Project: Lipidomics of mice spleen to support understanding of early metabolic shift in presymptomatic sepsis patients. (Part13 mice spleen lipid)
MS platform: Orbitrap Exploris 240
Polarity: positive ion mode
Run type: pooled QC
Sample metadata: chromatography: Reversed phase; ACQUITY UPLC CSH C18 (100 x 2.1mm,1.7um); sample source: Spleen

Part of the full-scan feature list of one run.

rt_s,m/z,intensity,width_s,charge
798,810.599,1.0e6,12,1
798,863.630,9.9e5,5,-
798,748.438,8.5e5,3,-
798,816.222,8.2e5,6,-
798,927.689,8.2e5,5,-
798,799.717,7.5e5,5,-
798,1279.388,7.1e5,5,1
798,812.222,6.4e5,6,-
798,825.656,6.2e5,4,-
799,1236.262,1.7e6,14,1
799,722.528,1.3e6,20,1
799,764.569,1.3e6,10,-
799,817.603,1.3e6,11,-
799,785.580,9.9e5,12,-
799,821.606,9.7e5,7,-
799,970.313,9.3e5,10,-
799,859.632,8.9e5,5,-
799,1235.250,7.6e5,12,-
799,834.364,7.6e5,6,-
799,863.259,6.8e5,6,-
799,685.436,6.4e5,4,-
799,830.483,6.1e5,5,-
800,1255.189,2.0e6,12,-
800,790.584,1.2e6,10,-
800,806.600,1.2e6,6,1
800,846.624,1.0e6,8,-
800,795.257,8.5e5,10,3
800,821.355,6.8e5,8,-
800,848.621,6.6e5,5,-
800,814.598,5.5e5,3,-
800,983.259,2.6e6,3,-
800,982.258,2.4e6,5,-
800,1312.250,1.9e6,9,1
800,1254.190,1.4e6,13,-
800,777.461,1.2e6,9,-
800,1310.251,1.2e6,13,-
800,644.598,1.1e6,4,-
800,790.463,1.1e6,5,-
800,798.591,1.1e6,6,-
800,1178.195,9.7e5,17,1
800,1003.286,9.5e5,19,-
800,784.021,9.0e5,3,-
800,778.909,7.2e5,5,-
800,783.080,5.6e5,3,-
801,605.585,7.9e5,3,-
801,793.584,7.4e5,7,3
802,892.298,6.3e6,5,-
802,893.299,5.9e6,4,1
802,950.287,1.5e6,3,1
802,759.561,9.3e5,8,-
802,764.342,8.2e5,5,-
802,804.929,7.8e5,8,-
802,368.425,7.6e5,18,-
802,936.268,2.7e6,3,1
802,964.302,2.6e6,3,1
802,565.567,2.3e6,5,1
802,1223.249,2.2e6,14,-
802,1256.187,1.9e6,12,1
802,1238.263,1.5e6,19,1
802,751.557,9.7e5,12,-
802,985.730,8.3e5,6,-
802,1159.182,8.1e5,11,-
802,1226.247,8.0e5,18,-
802,940.266,7.8e5,3,-
802,824.279,7.3e5,5,-
802,1141.204,7.2e5,6,-
802,812.932,6.4e5,5,-
803,1027.179,2.8e6,5,1
803,638.656,1.6e6,5,1
803,1070.220,1.5e6,5,1
803,1328.210,7.3e5,6,1
803,817.718,5.4e5,5,-
804,1050.156,5.2e6,5,-
804,1162.283,5.0e6,7,1
804,1132.276,3.1e6,8,1
804,802.631,1.1e6,6,1
804,1181.295,8.8e5,6,-
804,962.715,7.0e5,5,-
804,1143.206,5.5e5,4,-
804,1020.559,5.2e5,5,-
804,1086.250,6.7e6,6,1
804,1051.153,6.3e6,5,1
804,1195.314,3.7e6,6,1
804,1065.133,3.2e6,5,1
804,1049.151,3.1e6,6,-
804,799.669,1.6e6,5,1
804,664.458,1.4e6,21,-
804,794.312,1.4e6,4,-
804,795.312,1.3e6,3,1
804,1099.216,1.2e6,4,-
804,830.609,9.2e5,5,-
804,1161.268,9.0e5,12,-
804,1160.267,7.6e5,10,-
804,1087.323,7.3e5,3,-
804,554.176,6.8e5,18,-
804,778.231,5.0e5,11,-
805,804.590,2.2e6,5,1
805,937.127,1.9e6,3,1
805,801.269,1.6e6,3,1
805,800.268,1.6e6,4,-
805,802.573,1.5e6,3,1
805,1011.167,1.1e6,7,1
806,1253.282,6.6e6,22,1
806,817.192,2.8e6,3,-
806,818.194,2.6e6,3,1
806,1224.248,2.3e6,8,1
806,1222.249,2.2e6,14,-
806,952.301,1.7e6,3,1
806,708.512,1.6e6,21,1
806,1148.310,1.5e6,4,1
806,681.484,1.2e6,21,-
806,644.561,1.1e6,3,-
806,1256.282,1.0e6,21,1
806,627.535,6.2e5,3,-
806,649.517,5.8e5,3,-
806,1034.380,4.1e6,3,1
806,774.637,2.7e6,8,1
806,866.664,2.7e6,5,1
806,1271.241,1.2e6,12,1
806,1066.992,5.9e5,5,-
807,972.296,1.6e6,3,1
807,1116.354,1.6e6,12,-
807,1024.359,1.5e6,3,1
807,891.212,1.4e6,3,1
807,801.161,1.2e6,3,1
807,685.435,5.9e5,8,-
807,1325.302,5.3e5,7,-
807,728.265,9.8e5,4,1
807,1401.300,7.2e5,6,-
808,832.294,9.9e5,3,-
808,904.333,8.6e5,8,1
808,834.291,8.1e5,6,-
808,853.263,6.9e5,5,-
809,989.187,7.0e6,5,-
809,1005.167,7.3e6,5,1
809,1084.344,4.9e6,3,1
809,1010.250,3.3e6,3,1
809,1141.198,2.7e6,3,1
809,877.160,2.6e6,5,1
809,1140.209,2.2e6,3,-
809,1155.182,1.7e6,4,1
809,985.104,1.2e6,3,-
809,985.371,1.2e6,3,-
809,814.339,9.5e5,3,-
809,1025.263,9.1e5,3,-
809,1117.227,8.9e5,3,-
809,1043.232,6.4e5,6,-
810,1118.223,5.5e6,4,1
810,1176.292,4.9e6,5,1
810,1174.287,2.3e6,4,1
810,803.249,2.0e6,3,-
810,804.247,1.7e6,3,-
810,949.198,1.5e6,6,1
810,800.652,1.4e6,7,1
810,1283.294,8.9e5,6,-
810,703.214,8.2e5,19,-
811,1061.255,4.2e6,6,-
811,850.669,2.5e6,6,1
811,802.248,2.4e6,4,-
811,1181.191,6.0e5,7,-
811,1215.151,5.9e5,3,-
811,1000.289,5.8e6,22,1
811,782.607,3.3e6,4,1
811,824.652,2.6e6,5,1
811,1297.344,2.4e6,5,-
811,1446.159,1.7e6,6,1
811,1340.333,1.2e6,4,1
811,1104.193,1.1e6,5,1
811,834.220,1.0e6,5,-
811,1374.356,7.6e5,5,-
811,742.195,6.1e5,3,-
812,981.334,7.5e6,4,1
812,980.333,7.1e6,4,-
812,945.200,4.9e6,3,1
812,931.219,4.0e6,3,1
812,1284.275,3.2e6,6,1
812,929.224,2.8e6,3,-
812,1255.281,2.6e6,6,-
812,680.481,2.1e6,21,-
812,950.286,1.9e6,3,-
812,1345.240,1.4e6,12,1
812,1192.239,1.2e6,4,1
813,1012.311,6.9e6,3,-
813,1386.192,2.9e6,3,1
813,730.575,2.8e6,5,1
813,951.290,2.3e6,4,-
813,1443.255,1.5e6,3,1
813,1326.305,8.7e5,8,1
813,1058.254,6.7e6,6,1
813,908.278,3.4e6,3,-
813,1062.253,2.0e6,6,-
813,826.665,9.7e5,4,-
814,1007.345,3.5e6,3,-
814,910.278,3.1e6,3,-
814,877.162,2.6e6,2,-
815,806.606,1.8e6,3,-
815,225.043,3.6e6,5,-
816,268.978,6.9e6,5,-
816,780.591,5.4e6,3,1
816,429.089,5.3e6,5,-
816,1172.338,3.8e6,3,1
816,445.120,3.3e6,6,-
816,415.037,2.1e6,6,-
816,283.030,2.0e6,5,-
817,1147.544,7.2e6,3,-
817,1371.363,6.5e6,5,1
817,285.010,5.9e6,5,-
817,1131.304,5.2e6,3,1
817,1370.363,4.7e6,5,-
817,371.101,4.0e6,6,-
817,287.086,3.6e6,3,-
817,286.587,3.5e6,3,-
817,286.837,2.8e6,4,-
817,227.450,2.8e6,5,-
817,341.018,2.2e6,6,-
817,287.335,2.2e6,4,-
817,286.010,2.2e6,3,-
817,286.577,2.0e6,4,-
817,1187.354,4.3e6,5,-
817,308.026,2.8e6,5,-
817,344.976,1.6e6,5,-
818,809.651,3.1e6,4,-
818,1121.222,2.7e6,3,-
818,791.636,2.3e6,3,-
818,1224.246,1.7e6,7,-
819,980.333,5.3e6,3,1
819,1118.226,4.6e6,4,1
819,1298.342,4.5e6,6,1
819,816.648,4.3e6,6,1
819,817.193,4.0e6,3,-
819,929.271,3.7e6,3,-
819,818.194,3.7e6,3,-
819,952.301,3.6e6,4,-
819,1296.343,3.3e6,10,-
819,998.288,3.1e6,6,-
819,1141.203,3.0e6,3,1
819,1076.305,2.6e6,9,1
819,983.330,2.2e6,3,-
819,1155.190,2.0e6,3,1
819,1025.360,1.7e6,3,1
819,893.214,1.3e6,3,-
819,1222.329,1.2e6,5,-
820,1163.282,5.7e6,5,1
820,586.541,4.5e6,4,1
820,1176.290,4.5e6,3,1
820,1162.280,4.4e6,5,-
820,1160.003,3.5e6,3,-
820,551.503,3.4e6,3,-
820,607.470,2.7e6,3,1
820,1000.288,2.2e6,12,1
820,1209.283,3.1e6,10,-
820,1207.295,2.3e6,10,-
820,1084.346,1.6e6,3,-
820,1238.268,1.2e6,5,-
820,1400.302,8.2e5,5,-
820,1023.381,8.2e5,4,-
820,1264.349,6.9e5,13,-
821,1085.345,1.7e6,3,1
821,1225.248,1.2e6,5,-
821,646.577,9.5e5,4,-
821,1402.301,9.3e5,11,-
821,651.532,8.3e5,3,-
821,1266.345,6.5e5,8,-
821,1104.191,6.5e5,10,-
822,910.278,2.6e6,8,1
822,1414.222,2.2e6,4,1
822,1267.261,1.6e6,3,1
822,1428.238,1.5e6,5,1
822,1206.294,1.4e6,10,-
822,1266.262,1.2e6,3,-
822,1404.303,5.1e5,7,-
822,842.663,2.1e6,5,1
822,782.606,1.6e6,5,1
822,722.528,1.5e6,14,-
822,633.486,1.5e6,3,-
822,756.591,7.6e5,4,-
822,839.700,6.2e5,4,1
822,1409.121,5.2e5,3,1
822,372.102,5.1e5,8,-
823,612.556,4.9e6,3,1
823,617.512,4.3e6,3,1
823,1345.240,1.7e6,16,-
823,777.233,6.8e5,14,-
824,950.324,5.7e6,3,1
824,667.527,5.3e6,3,1
824,1324.172,4.3e6,3,1
824,683.501,2.7e6,3,1
824,892.680,2.3e6,5,1
824,1115.356,1.8e6,8,-
824,708.512,1.8e6,15,1
824,1323.158,9.3e5,3,-
824,628.195,9.2e5,15,-
824,1318.074,8.0e5,3,1
824,1078.300,6.6e5,8,-
824,1311.258,5.4e5,7,-
824,1339.191,3.0e6,3,1
824,1338.188,2.2e6,4,-
824,965.341,1.8e6,3,-
824,964.338,1.6e6,4,-
824,1044.221,1.2e6,15,1
824,978.354,1.1e6,3,1
824,565.567,5.4e5,13,-
825,1208.285,3.0e6,8,-
825,1026.281,1.7e6,3,1
825,866.663,1.2e6,5,1
825,1141.259,6.6e5,5,-
825,463.131,5.2e5,13,-
826,931.220,4.6e6,5,1
826,930.220,4.5e6,3,-
826,929.223,3.4e6,5,-
826,908.279,3.4e6,8,1
826,1210.277,2.6e6,15,1
826,693.565,1.5e6,5,1
826,912.274,1.1e6,4,1
826,1475.189,6.7e5,7,-
826,288.922,5.5e5,14,-
826,1132.273,7.3e6,6,1
826,638.572,6.3e6,4,1
826,1446.159,4.9e6,6,1
826,945.199,3.9e6,5,1
826,643.528,2.6e6,4,1
826,817.192,2.3e6,4,1
826,1025.218,2.0e6,3,1
826,1141.204,1.9e6,3,-
826,1244.176,1.9e6,3,-
826,1024.218,1.7e6,4,-
826,1023.219,1.6e6,5,-
826,688.611,1.5e6,5,-
826,951.281,1.4e6,2,-
826,848.272,1.2e6,3,1
826,659.501,8.9e5,3,-
826,925.150,6.7e5,3,-
826,570.457,5.0e5,6,-
827,1346.238,1.6e6,16,-
827,764.574,9.6e5,15,-
827,1461.211,7.8e5,8,-
827,907.246,7.3e5,3,-
827,1161.185,5.4e5,5,-
828,1222.330,1.7e6,4,1
828,1462.210,1.2e6,6,-
828,1043.225,9.9e5,10,-
828,1464.208,5.7e5,7,-
828,1349.237,5.7e5,6,-
828,835.220,5.0e5,7,1
828,1197.138,1.1e6,5,-
828,1100.302,8.6e5,6,1
828,685.436,7.3e5,14,-
828,686.439,5.3e5,6,-
829,620.598,2.0e6,4,1
829,868.680,1.6e6,6,1
829,1347.238,1.6e6,16,-
829,616.564,1.4e6,4,-
829,1344.241,1.4e6,15,-
829,774.601,8.4e5,5,-
829,1358.306,8.0e5,8,-
829,602.587,7.1e5,3,-
830,594.582,4.0e6,4,1
830,1109.399,3.1e6,3,1
830,1143.222,3.1e6,3,1
830,1371.164,2.8e6,3,1
830,1108.398,2.7e6,4,-
830,1370.164,1.8e6,4,-
830,576.572,1.5e6,3,-
830,1203.226,1.5e6,5,-
830,1426.226,1.2e6,3,1
830,1202.225,1.2e6,3,-
830,1072.227,1.2e6,5,-
830,1262.194,1.2e6,8,-
830,1084.183,8.2e5,4,-
830,815.700,7.2e6,5,1
830,1258.107,3.5e6,4,1
830,1102.316,2.8e6,3,-
830,1104.317,2.7e6,5,1
830,1142.220,2.7e6,4,-
830,1244.142,2.0e6,3,-
830,1263.192,1.7e6,5,-
830,792.671,1.3e6,3,-
830,951.199,1.3e6,3,-
830,696.240,1.2e6,3,1
830,1198.140,1.2e6,5,1
830,1120.327,1.1e6,5,1
830,1085.184,9.2e5,3,-
830,554.176,7.3e5,14,-
830,1307.257,7.1e5,5,-
830,837.682,6.3e5,3,-
830,765.577,5.7e5,12,-
831,1278.223,6.6e6,4,-
831,1218.256,4.5e6,6,1
831,1158.362,3.2e6,5,1
831,1257.106,2.5e6,4,-
831,1039.250,2.2e6,3,1
831,1118.333,2.0e6,8,-
831,1245.129,1.4e6,5,1
831,842.663,1.3e6,5,-
831,848.637,1.3e6,4,1
831,1042.228,1.2e6,14,1
831,950.201,1.2e6,5,-
831,793.675,1.1e6,5,-
831,776.233,9.2e5,15,-
831,1248.290,8.1e5,5,1
